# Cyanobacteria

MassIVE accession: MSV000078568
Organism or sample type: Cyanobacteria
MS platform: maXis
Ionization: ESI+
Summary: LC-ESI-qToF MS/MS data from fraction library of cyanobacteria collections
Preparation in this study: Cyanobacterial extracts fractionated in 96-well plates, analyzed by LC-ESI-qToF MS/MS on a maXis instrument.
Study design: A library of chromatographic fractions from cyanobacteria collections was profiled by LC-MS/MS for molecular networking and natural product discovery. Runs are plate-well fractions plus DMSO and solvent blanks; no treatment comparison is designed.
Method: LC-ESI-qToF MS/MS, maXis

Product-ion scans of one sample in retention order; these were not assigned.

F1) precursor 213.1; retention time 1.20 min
(90.5,139), (98.0,124), (99.5,62), (101.0,92), (107.0,177), (114.0,65), (116.0,326), (125.0,78), (135.1,118), (137.0,1000), (137.1,56), (137.5,140), (146.0,933), (146.5,142), (147.0,292), (150.0,58), (176.0,359), (176.5,65)

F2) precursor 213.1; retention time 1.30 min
(90.5,69), (98.0,191), (107.0,225), (108.0,50), (116.0,157), (125.0,47), (135.0,81), (135.0,60), (137.0,1000), (138.0,109), (143.0,56), (143.4,53), (146.0,953), (147.0,88), (155.0,45), (176.0,380), (176.5,61), (177.0,45)

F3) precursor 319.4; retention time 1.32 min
(52.3,63), (114.0,73), (146.0,68), (159.0,54), (161.0,50), (163.0,1000), (164.0,72), (165.0,105), (177.1,48), (181.0,202), (199.0,102), (210.0,51), (219.0,54), (241.0,534), (242.0,77), (243.0,130), (245.0,48), (319.2,58)

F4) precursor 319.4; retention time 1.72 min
(60.8,65), (135.0,101), (135.9,68), (147.1,73), (152.0,68), (163.0,1000), (164.0,199), (165.0,98), (177.3,94), (181.0,442), (183.0,75), (187.0,68), (209.2,66), (241.0,886), (242.0,72), (259.0,163), (317.2,63), (319.2,91)

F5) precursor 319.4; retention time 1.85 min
(130.1,42), (162.1,40), (163.0,1000), (164.0,61), (165.0,104), (181.0,231), (183.0,45), (183.0,38), (201.0,90), (216.1,37), (223.2,65), (227.1,38), (241.0,664), (242.0,74), (243.0,98), (250.6,39), (259.0,95), (319.2,57)

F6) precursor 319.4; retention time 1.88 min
(51.1,76), (75.5,66), (122.8,64), (145.7,89), (147.9,66), (163.0,1000), (165.0,155), (170.3,64), (174.3,69), (180.0,66), (181.0,357), (183.0,73), (188.4,69), (204.0,111), (219.1,71), (240.0,79), (241.0,639), (317.2,67)

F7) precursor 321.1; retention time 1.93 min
(72.3,72), (76.3,70), (98.1,57), (116.0,62), (141.1,62), (152.0,57), (163.0,1000), (165.0,110), (168.4,74), (181.0,152), (204.0,62), (226.5,67), (241.0,610), (243.0,105), (259.0,94), (277.2,65), (319.2,94), (321.2,67)

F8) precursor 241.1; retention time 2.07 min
(84.0,52), (111.6,61), (134.9,68), (138.9,73), (145.0,56), (147.9,56), (154.5,60), (162.0,75), (163.0,1000), (163.0,60), (164.0,110), (165.0,52), (171.0,52), (173.0,61), (181.0,218), (182.0,64), (189.1,62), (199.0,78)

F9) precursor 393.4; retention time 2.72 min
(149.0,122), (149.1,71), (158.9,64), (176.0,62), (208.9,71), (218.0,78), (228.9,73), (236.9,76), (237.9,72), (249.4,66), (257.0,69), (313.9,69), (316.1,72), (317.1,66), (318.0,64), (332.4,80), (393.1,105), (393.2,1000)

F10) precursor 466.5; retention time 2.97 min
(143.1,65), (199.1,88), (227.2,94), (241.1,66), (254.1,65), (316.1,60), (337.3,262), (338.2,106), (357.1,59), (394.3,96), (412.3,1000), (413.3,395), (414.3,80), (430.3,517), (431.3,338), (448.3,208), (449.2,62), (466.3,152)

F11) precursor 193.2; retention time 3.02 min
(112.9,45), (114.8,46), (123.0,84), (124.0,52), (129.0,45), (133.5,50), (144.0,128), (146.0,46), (151.0,56), (153.0,45), (153.6,47), (163.1,46), (173.0,46), (173.1,52), (173.5,56), (174.1,48), (183.1,55), (193.1,1000)

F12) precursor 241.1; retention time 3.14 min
(135.0,107), (135.1,83), (137.1,60), (149.1,60), (162.0,65), (163.0,1000), (181.0,347), (181.1,62), (192.6,61), (193.1,67), (193.1,65), (199.0,83), (223.1,64), (225.1,64), (226.2,100), (239.2,95), (241.0,133), (241.1,87)

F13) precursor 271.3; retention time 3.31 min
(46.5,33), (97.1,39), (134.7,42), (135.1,36), (141.0,33), (151.0,32), (159.1,34), (172.1,32), (177.2,35), (181.1,41), (193.1,34), (205.2,33), (218.1,40), (219.1,42), (226.1,34), (240.1,36), (264.1,49), (271.2,1000)

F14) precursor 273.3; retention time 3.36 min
(77.0,45), (117.0,45), (145.1,55), (161.1,59), (164.0,49), (180.1,48), (182.5,46), (195.0,62), (197.0,46), (206.0,52), (216.2,48), (225.1,45), (235.0,59), (271.2,924), (273.1,57), (273.1,1000), (273.2,100), (273.3,51)

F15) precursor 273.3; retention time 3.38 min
(85.9,52), (159.0,76), (163.0,55), (166.1,50), (175.1,50), (177.1,56), (177.2,56), (186.4,54), (194.1,50), (199.1,62), (207.1,66), (209.1,49), (225.1,86), (231.2,57), (233.1,55), (271.2,353), (273.1,61), (273.1,1000)

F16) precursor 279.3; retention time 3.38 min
(77.8,47), (101.0,84), (183.1,59), (202.2,50), (203.1,1000), (204.1,146), (218.0,48), (221.1,57), (222.1,46), (230.1,55), (249.2,52), (257.1,51), (261.1,64), (275.0,47), (277.1,47), (277.1,57), (277.2,47), (279.2,146)

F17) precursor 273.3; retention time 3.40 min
(88.6,74), (181.1,74), (188.5,74), (193.1,78), (194.2,73), (195.0,74), (195.1,77), (197.1,78), (210.1,77), (213.2,103), (217.1,101), (235.1,78), (238.4,74), (249.2,73), (271.2,555), (271.3,73), (273.1,1000), (273.2,129)

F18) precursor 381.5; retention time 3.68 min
(180.1,72), (182.9,87), (191.1,72), (202.5,76), (206.6,70), (222.6,72), (225.1,162), (227.1,128), (248.9,76), (279.7,76), (283.1,75), (304.9,73), (313.2,79), (313.8,81), (379.2,173), (379.3,78), (379.3,87), (381.3,1000)

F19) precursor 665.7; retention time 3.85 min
(121.1,112), (135.2,87), (221.1,89), (231.1,106), (258.1,106), (318.1,91), (329.2,93), (336.9,104), (340.2,89), (344.1,97), (400.2,89), (403.1,114), (405.1,91), (416.1,95), (437.2,263), (471.7,110), (663.4,93), (665.4,1000)

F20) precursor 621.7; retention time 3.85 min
(45.0,109), (121.1,91), (192.1,85), (241.0,84), (293.2,109), (306.2,89), (313.2,77), (327.2,80), (375.7,75), (399.2,77), (407.1,77), (415.8,87), (468.1,85), (551.2,87), (556.3,80), (561.2,91), (562.3,77), (621.4,1000)

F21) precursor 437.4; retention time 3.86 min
(137.0,52), (166.1,63), (207.1,179), (257.1,58), (262.0,51), (274.2,52), (276.2,61), (291.1,62), (291.6,54), (311.6,59), (336.5,56), (344.2,52), (348.2,50), (361.1,52), (378.7,57), (401.7,59), (435.2,143), (437.2,1000)

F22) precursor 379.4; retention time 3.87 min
(105.1,34), (126.1,35), (149.1,45), (166.9,35), (181.0,53), (199.6,42), (200.1,51), (220.9,44), (237.1,42), (280.2,39), (287.6,44), (293.1,42), (313.1,36), (326.9,35), (355.0,41), (377.1,40), (377.2,205), (379.2,1000)

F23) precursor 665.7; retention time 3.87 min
(192.1,64), (260.9,61), (263.1,56), (297.2,71), (310.2,67), (313.2,79), (315.2,61), (336.1,79), (343.7,59), (421.3,64), (437.2,481), (438.2,168), (441.2,75), (497.5,59), (538.9,61), (623.8,57), (647.2,71), (665.4,1000)

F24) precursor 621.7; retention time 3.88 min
(154.8,53), (195.0,60), (255.6,55), (261.1,63), (262.9,71), (277.1,52), (284.0,52), (296.1,56), (303.2,52), (379.1,66), (379.2,70), (401.2,56), (416.8,52), (439.2,55), (533.4,91), (537.1,58), (547.9,57), (621.4,1000)

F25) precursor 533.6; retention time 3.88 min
(109.1,68), (125.0,83), (141.0,70), (195.1,62), (229.1,73), (249.1,87), (257.1,63), (284.1,63), (326.2,95), (337.5,76), (345.2,78), (375.2,67), (393.2,75), (403.2,68), (487.3,65), (496.2,70), (532.1,63), (533.3,1000)

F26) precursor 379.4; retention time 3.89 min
(105.1,27), (118.1,27), (126.9,26), (127.9,25), (153.0,24), (165.0,22), (205.2,24), (223.1,28), (226.1,27), (236.2,29), (263.2,23), (288.9,26), (303.1,30), (307.1,22), (316.1,24), (324.9,27), (377.2,90), (379.2,1000)

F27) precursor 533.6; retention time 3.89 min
(137.0,48), (146.4,51), (155.1,64), (173.1,56), (177.1,51), (194.9,60), (199.0,47), (223.0,48), (240.9,50), (271.1,48), (275.1,52), (289.2,54), (303.2,68), (395.2,53), (483.7,50), (533.2,87), (533.3,1000), (533.7,56)

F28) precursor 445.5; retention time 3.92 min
(193.2,104), (199.0,133), (211.1,117), (223.2,99), (232.1,115), (234.1,111), (259.1,104), (291.0,124), (293.2,117), (294.1,144), (320.1,113), (323.2,133), (361.2,167), (363.4,113), (369.2,115), (379.2,237), (396.2,102), (445.3,1000)

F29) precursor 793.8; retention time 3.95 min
(122.1,48), (161.1,46), (193.1,41), (282.9,56), (357.2,52), (379.2,357), (380.2,49), (380.2,64), (401.1,49), (409.9,41), (437.2,1000), (437.4,50), (438.2,326), (439.2,106), (463.9,54), (521.1,44), (522.9,50), (701.1,43)

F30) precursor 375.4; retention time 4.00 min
(103.4,414), (139.1,391), (149.1,344), (157.0,320), (191.1,406), (193.0,422), (195.1,328), (206.1,523), (208.1,461), (215.1,359), (227.1,398), (257.1,328), (295.2,523), (297.2,391), (301.2,398), (373.2,508), (375.2,414), (375.2,1000)
